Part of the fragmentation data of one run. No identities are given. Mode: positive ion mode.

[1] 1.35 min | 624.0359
strong, above 30% of base peak	622.028
medium, 10-30%	540.003	558.016
weak, below 10%	269.935	329.951	331.958	336.962	393.966	413.984	415.970	475.996	477.987	622.107	624.029

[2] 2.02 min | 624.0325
strong, above 30% of base peak	622.029
medium, 10-30%	540.003
weak, below 10%	186.963	289.942	353.953	391.971	393.963	413.981	455.985	475.995	477.986

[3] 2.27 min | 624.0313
strong, above 30% of base peak	622.028
medium, 10-30%	393.968	455.983	540.005
weak, below 10%	291.937	349.970	351.960	413.976	475.987	477.991	558.016	624.040

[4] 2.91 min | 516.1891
strong, above 30% of base peak	212.991	242.018	244.015	270.012	272.010	298.007	300.004	383.096	385.094	403.106
medium, 10-30%	163.099	214.988	384.101	401.108

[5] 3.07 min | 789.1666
strong, above 30% of base peak	405.079	407.077
medium, 10-30%	406.078	408.081
weak, below 10%	425.085	510.282	738.433	786.487

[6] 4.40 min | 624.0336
strong, above 30% of base peak	622.027
medium, 10-30%	540.008
weak, below 10%	413.976	455.981	457.972	558.010

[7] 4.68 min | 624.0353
strong, above 30% of base peak	622.028
medium, 10-30%	540.008
weak, below 10%	247.934	248.920	289.941	290.009	331.950	337.103	393.964	455.987	475.994	477.987	558.010	624.032

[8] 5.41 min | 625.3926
strong, above 30% of base peak	625.393
medium, 10-30%	622.028
weak, below 10%	247.929	290.922	540.001	541.016	623.036

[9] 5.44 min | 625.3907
strong, above 30% of base peak	622.027	625.391
medium, 10-30%	623.031
weak, below 10%	245.933	337.103	413.975	475.998	496.978	540.010	605.422	622.451

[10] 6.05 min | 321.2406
strong, above 30% of base peak	321.241
medium, 10-30%	303.228
weak, below 10%	281.248

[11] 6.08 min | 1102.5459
strong, above 30% of base peak	244.133
medium, 10-30%	245.137	859.415	1102.545
weak, below 10%	411.147	585.304	663.468	860.424	861.420

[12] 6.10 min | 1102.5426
strong, above 30% of base peak	244.133	859.418
medium, 10-30%	241.130	245.136	860.420	1102.542
weak, below 10%	246.140	411.150	585.314	630.292	762.375	763.385	861.419	862.439

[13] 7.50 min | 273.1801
strong, above 30% of base peak	230.219	273.178
medium, 10-30%	229.214
weak, below 10%	212.209	231.223	247.230	248.231

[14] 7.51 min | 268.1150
strong, above 30% of base peak	229.216
medium, 10-30%	211.205	247.227
weak, below 10%	109.101	186.109	230.220

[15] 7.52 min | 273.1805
strong, above 30% of base peak	230.218	273.179
weak, below 10%	95.089	118.098	212.210	229.214	231.219	248.233

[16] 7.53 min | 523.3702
strong, above 30% of base peak	273.180	523.371
medium, 10-30%	274.183

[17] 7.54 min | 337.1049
strong, above 30% of base peak	337.105
weak, below 10%	335.190

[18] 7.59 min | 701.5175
strong, above 30% of base peak	701.519
weak, below 10%	137.099	183.116

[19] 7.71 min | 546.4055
strong, above 30% of base peak	546.405
weak, below 10%	349.188

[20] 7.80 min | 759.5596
strong, above 30% of base peak	759.560

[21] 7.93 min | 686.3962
strong, above 30% of base peak	686.391
medium, 10-30%	563.359	684.421
weak, below 10%	615.421

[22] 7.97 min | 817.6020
strong, above 30% of base peak	817.603

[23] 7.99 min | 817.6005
strong, above 30% of base peak	817.601
weak, below 10%	115.111	137.097	159.113	785.564

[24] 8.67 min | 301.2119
strong, above 30% of base peak	258.251	301.212
medium, 10-30%	240.241	257.246	259.252	276.262
weak, below 10%	104.079	124.121	187.171	275.255

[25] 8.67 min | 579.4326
strong, above 30% of base peak	301.211	579.434
medium, 10-30%	302.214
weak, below 10%	301.045	303.213	560.465	577.431

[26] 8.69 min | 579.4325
strong, above 30% of base peak	301.212	579.435
medium, 10-30%	302.215

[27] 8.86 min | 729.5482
strong, above 30% of base peak	729.548
weak, below 10%	727.404	727.456

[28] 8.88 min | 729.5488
strong, above 30% of base peak	729.547
weak, below 10%	143.144	726.566	727.471

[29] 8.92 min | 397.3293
strong, above 30% of base peak	397.329
medium, 10-30%	331.170
weak, below 10%	125.095	173.007	174.990	176.000	189.003	201.066	215.177	333.172	351.188	367.206	369.193	395.371

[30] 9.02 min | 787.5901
strong, above 30% of base peak	787.590
weak, below 10%	189.122	423.340	574.447	785.471

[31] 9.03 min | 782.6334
strong, above 30% of base peak	137.095	143.142	243.171	733.583	780.525
medium, 10-30%	145.103	155.107	196.146	253.214	279.230	305.213	509.402	541.426	573.449

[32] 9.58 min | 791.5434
strong, above 30% of base peak	216.141
medium, 10-30%	217.142
weak, below 10%	160.081	218.139	791.544

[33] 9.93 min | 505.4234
strong, above 30% of base peak	505.424
weak, below 10%	503.289

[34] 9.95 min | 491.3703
strong, above 30% of base peak	413.267	491.372
medium, 10-30%	305.126	361.198	414.272
weak, below 10%	242.283	415.276	473.322	474.310	489.805

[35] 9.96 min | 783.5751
strong, above 30% of base peak	393.298	394.302	413.267
medium, 10-30%	414.269
weak, below 10%	301.139

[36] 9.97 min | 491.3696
strong, above 30% of base peak	413.266	414.268
medium, 10-30%	361.192	362.199	415.275	417.258	473.318	491.373
weak, below 10%	249.064	301.148	305.132	418.261	474.324	475.325

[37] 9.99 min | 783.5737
strong, above 30% of base peak	393.297	413.267
medium, 10-30%	301.139	394.301
weak, below 10%	395.299	414.265	415.270

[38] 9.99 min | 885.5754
strong, above 30% of base peak	494.566	495.299
medium, 10-30%	413.267	414.281	496.303
weak, below 10%	171.006	301.146	410.489	491.369	495.568	497.296	885.569

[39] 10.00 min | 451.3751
strong, above 30% of base peak	413.266	451.376
weak, below 10%	414.270

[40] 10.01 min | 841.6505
strong, above 30% of base peak	413.265	451.376
medium, 10-30%	414.271	452.377
weak, below 10%	301.141	415.271	453.379	838.717

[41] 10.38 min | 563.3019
strong, above 30% of base peak	563.302
medium, 10-30%	535.291
weak, below 10%	268.124	433.199	435.252	436.257	447.227	461.229	462.234	518.269	534.260	536.274	536.325

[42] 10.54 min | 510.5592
strong, above 30% of base peak	510.559
medium, 10-30%	172.098	508.580
weak, below 10%	121.104	282.321	489.806	492.426	493.560	494.464

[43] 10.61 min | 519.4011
strong, above 30% of base peak	519.401
medium, 10-30%	98.982	270.311	291.198	477.308
weak, below 10%	141.167	142.937	503.324

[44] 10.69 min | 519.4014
strong, above 30% of base peak	519.402
medium, 10-30%	239.141	263.160	441.297	442.301	516.404
weak, below 10%	98.982	142.939	270.314	477.308

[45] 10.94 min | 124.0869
strong, above 30% of base peak	124.086
weak, below 10%	122.069

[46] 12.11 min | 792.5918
strong, above 30% of base peak	725.515	726.518
medium, 10-30%	469.276	497.309	792.590
weak, below 10%	470.284	482.300	727.520	728.546	747.500

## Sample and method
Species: Cyanobacteria
Mass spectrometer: maXis
Title: Cyanobacteria Plate 32 33 34
Tags: cyanobacterial extracts
